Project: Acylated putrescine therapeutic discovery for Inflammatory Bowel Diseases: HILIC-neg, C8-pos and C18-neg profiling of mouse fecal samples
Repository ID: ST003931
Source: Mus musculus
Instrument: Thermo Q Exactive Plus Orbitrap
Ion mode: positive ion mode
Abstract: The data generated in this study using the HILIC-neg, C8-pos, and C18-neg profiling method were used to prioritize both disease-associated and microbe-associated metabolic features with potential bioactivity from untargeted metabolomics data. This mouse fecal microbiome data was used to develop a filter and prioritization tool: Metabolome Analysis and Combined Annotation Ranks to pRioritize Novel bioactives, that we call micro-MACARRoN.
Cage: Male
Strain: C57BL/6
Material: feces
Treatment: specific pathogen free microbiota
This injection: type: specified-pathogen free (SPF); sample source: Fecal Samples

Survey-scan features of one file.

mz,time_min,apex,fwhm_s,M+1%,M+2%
672.505,9.03,5.5e5,8,-,-
614.553,9.03,5.5e5,7,-,-
980.725,9.03,4.2e5,3,65,29
651.568,9.03,6.1e5,3,52,-
566.551,9.03,5.9e5,3,37,-
774.601,9.04,6.8e5,4,47,10
672.254,9.04,6.2e5,7,-,-
683.010,9.04,3.9e5,8,-,-
983.875,9.05,8.2e5,3,76,28
612.591,9.05,7.3e5,4,39,11
672.003,9.05,4.7e5,7,34,-
504.478,9.06,9.0e5,4,34,7
473.436,9.06,5.3e5,3,32,-
634.573,9.06,3.6e5,4,-,-
699.413,9.06,3.5e5,4,-,-
708.778,9.07,3.8e5,7,54,-
495.417,9.07,1.3e6,4,45,8
661.248,9.07,9.0e5,8,11,-
702.600,9.07,4.8e5,3,48,-
632.559,9.08,1.5e6,4,43,-
565.567,9.08,1.2e6,4,41,8
661.499,9.08,7.4e5,7,-,-
680.619,9.08,5.4e5,4,53,20
547.470,9.09,6.4e5,5,-,-
610.577,9.10,2.1e6,4,45,-
828.520,9.10,4.9e5,3,55,-
399.399,9.10,1.1e6,5,29,7
660.997,9.10,6.7e5,6,-,-
746.605,9.10,6.5e5,5,-,-
697.771,9.10,3.5e5,7,-,-
661.749,9.11,4.8e5,7,-,-
603.496,9.11,4.7e5,4,45,-
744.590,9.11,1.3e6,5,50,-
598.541,9.11,6.5e5,4,38,-
674.572,9.11,5.6e5,4,-,-
702.543,9.12,1.8e6,4,43,12
553.459,9.12,1.5e6,3,38,-
475.415,9.12,1.1e6,4,31,-
686.764,9.12,4.5e5,6,-,-
579.534,9.12,4.0e5,5,-,-
812.616,9.13,1.5e6,5,52,16
762.600,9.13,6.5e5,4,51,-
656.618,9.13,4.8e5,4,52,-
419.352,9.13,3.7e5,5,33,-
578.530,9.13,7.6e5,5,-,-
624.499,9.14,4.6e5,6,47,-
677.583,9.15,6.7e5,4,52,-
765.576,9.15,5.7e5,4,-,-
676.260,9.15,4.3e5,5,-,-
337.273,9.15,1.4e6,4,23,-
658.488,9.15,1.3e6,5,27,-
339.289,9.16,1.8e6,4,25,-
619.529,9.16,1.5e6,4,51,14
654.603,9.16,7.1e5,3,48,-
695.599,9.17,4.1e5,3,-,-
701.409,9.18,5.4e5,5,49,-
1000.787,9.18,4.4e5,4,78,37
708.509,9.18,4.4e5,3,33,-
736.543,9.18,4.3e5,3,-,-
607.390,9.18,4.2e5,3,-,-
712.532,9.18,3.6e5,2,-,-
634.540,9.19,9.1e5,1,-,-
713.608,9.19,6.3e5,3,47,-
676.009,9.19,5.8e5,7,-,-
730.633,9.19,5.3e5,3,55,-
565.519,9.19,4.0e5,9,-,-
655.566,9.19,5.6e5,5,51,16
590.551,9.19,4.8e5,4,49,-
682.634,9.19,4.7e5,5,46,-
895.334,9.19,4.1e5,3,-,-
439.357,9.19,3.7e5,4,-,-
600.556,9.19,9.2e5,6,37,-
675.758,9.19,7.1e5,7,-,-
735.590,9.19,5.8e5,5,53,-
554.551,9.20,5.0e5,5,38,-
866.669,9.20,1.8e6,4,50,17
846.694,9.20,4.6e5,3,23,-
716.640,9.21,1.2e6,5,49,-
723.602,9.21,6.0e5,5,-,-
752.573,9.23,5.4e5,4,40,-
702.601,9.23,3.8e5,3,44,-
674.515,9.23,1.3e6,3,45,-
728.559,9.23,5.1e5,5,49,-
680.618,9.23,4.4e5,5,50,-
949.539,9.24,5.1e5,5,168,-
751.570,9.25,1.1e6,5,-,-
693.563,9.25,1.1e6,6,47,12
802.677,9.25,8.2e5,4,47,13
624.557,9.25,5.2e5,4,39,-
688.608,9.25,3.7e5,7,56,-
824.659,9.25,1.3e6,3,49,14
629.512,9.25,5.8e5,3,41,12
746.570,9.25,4.9e5,4,42,-
955.549,9.25,3.9e5,5,88,-
706.421,9.27,4.0e5,4,81,-
756.651,9.28,3.5e5,5,60,22
761.606,9.28,7.3e5,3,54,17
561.486,9.29,1.3e6,5,39,7
667.527,9.29,5.0e5,5,36,-
668.655,9.29,4.0e5,5,48,-
353.266,9.29,3.9e5,107,-,-
690.269,9.29,3.8e5,9,-,-
789.585,9.29,1.8e6,4,47,14
784.630,9.29,8.6e5,5,49,-
616.564,9.30,4.0e5,5,-,-
711.532,9.30,4.5e5,6,-,-
658.625,9.31,4.6e5,4,19,-
662.572,9.31,4.3e5,6,50,-
817.613,9.32,9.4e5,3,64,19
595.530,9.32,6.8e5,3,45,-
339.289,9.33,1.6e6,4,26,-
633.486,9.33,1.6e6,4,40,10
706.577,9.33,8.2e5,5,51,15
594.582,9.33,7.8e5,4,-,-
747.612,9.33,5.8e5,4,50,-
556.530,9.33,4.2e5,6,44,-
543.493,9.33,3.9e5,4,-,-
852.651,9.33,3.5e5,3,68,-
299.258,9.33,5.9e5,6,18,-
1006.741,9.33,4.8e5,3,66,21
638.607,9.34,4.4e5,3,42,-
800.661,9.34,3.5e5,3,55,-
670.635,9.34,3.7e5,3,50,-
429.429,9.34,3.6e5,5,-,-
854.669,9.35,2.0e6,4,56,17
814.633,9.35,5.8e5,5,53,-
504.478,9.35,4.2e5,4,38,-
652.588,9.35,1.1e6,3,53,-
411.399,9.35,7.4e5,5,30,-
428.425,9.35,1.1e6,4,-,-
674.570,9.35,5.6e5,5,49,-
634.541,9.35,3.5e5,2,-,-
464.483,9.36,1.3e6,3,31,-
545.509,9.36,9.3e5,3,44,11
594.561,9.36,5.0e5,3,47,-
668.619,9.36,3.8e5,4,56,-
594.545,9.36,3.6e5,4,38,-
636.592,9.36,3.6e5,5,50,-
552.514,9.37,5.1e5,3,51,17
599.501,9.37,5.6e5,4,40,-
598.559,9.38,1.1e6,4,45,42
700.646,9.38,6.2e5,3,49,11
722.628,9.38,6.1e5,4,51,14
683.597,9.38,5.3e5,6,49,-
551.540,9.39,1.3e6,4,37,-
620.598,9.39,5.4e5,3,47,-
533.529,9.39,5.1e5,4,37,-
506.494,9.39,4.3e5,3,35,-
573.522,9.39,4.4e5,4,-,-
605.512,9.39,3.9e5,5,45,-
642.585,9.40,1.1e6,9,47,13
606.546,9.40,8.8e5,3,41,-
497.433,9.40,7.1e5,4,34,-
582.582,9.40,3.7e5,4,40,-
578.530,9.41,1.3e6,4,52,-
634.540,9.41,3.7e5,1,-,-
618.580,9.42,1.0e6,3,38,-
844.688,9.42,5.3e5,4,57,-
866.670,9.42,5.2e5,4,54,-
596.598,9.42,1.5e6,4,43,9
765.585,9.43,5.3e5,3,48,-
587.502,9.43,5.0e5,5,37,-
838.674,9.44,5.9e5,4,56,15
659.501,9.45,2.0e6,5,41,13
545.509,9.45,1.7e6,3,43,10
339.289,9.45,1.5e6,4,22,-
603.534,9.45,1.1e6,5,-,-
636.556,9.45,5.5e5,1,53,-
634.541,9.45,3.9e5,2,-,-
621.545,9.45,3.9e5,4,42,-
1008.756,9.45,3.9e5,4,59,23
594.561,9.45,3.8e5,4,-,-
817.696,9.45,3.6e5,3,25,-
585.501,9.45,1.3e6,5,-,-
604.537,9.46,4.8e5,5,21,-
586.504,9.47,6.5e5,4,-,-
816.693,9.47,6.4e5,3,-,-
594.582,9.47,8.3e5,4,42,-
662.606,9.49,1.7e6,4,45,10
279.232,9.51,5.7e5,6,22,-
636.557,9.51,3.6e5,1,-,-
683.598,9.51,4.4e5,4,-,-
692.617,9.52,1.8e6,3,46,10
593.598,9.52,5.3e5,4,33,-
730.575,9.52,4.1e5,4,47,13
660.591,9.53,1.2e6,4,44,-
638.608,9.53,1.1e6,4,42,-
636.557,9.53,3.9e5,1,-,-
575.502,9.53,8.4e5,3,-,-
688.622,9.55,8.3e5,3,48,14
666.640,9.55,1.0e6,4,52,14
684.649,9.55,5.6e5,5,52,15
669.543,9.56,2.0e6,4,47,12
664.588,9.56,1.8e6,4,46,13
791.601,9.56,1.6e6,4,52,20
786.646,9.56,9.5e5,4,47,-
857.605,9.56,4.6e5,3,61,22
852.651,9.56,4.7e5,3,53,29
679.431,9.57,5.0e5,4,45,-
696.651,9.57,3.7e5,4,54,-
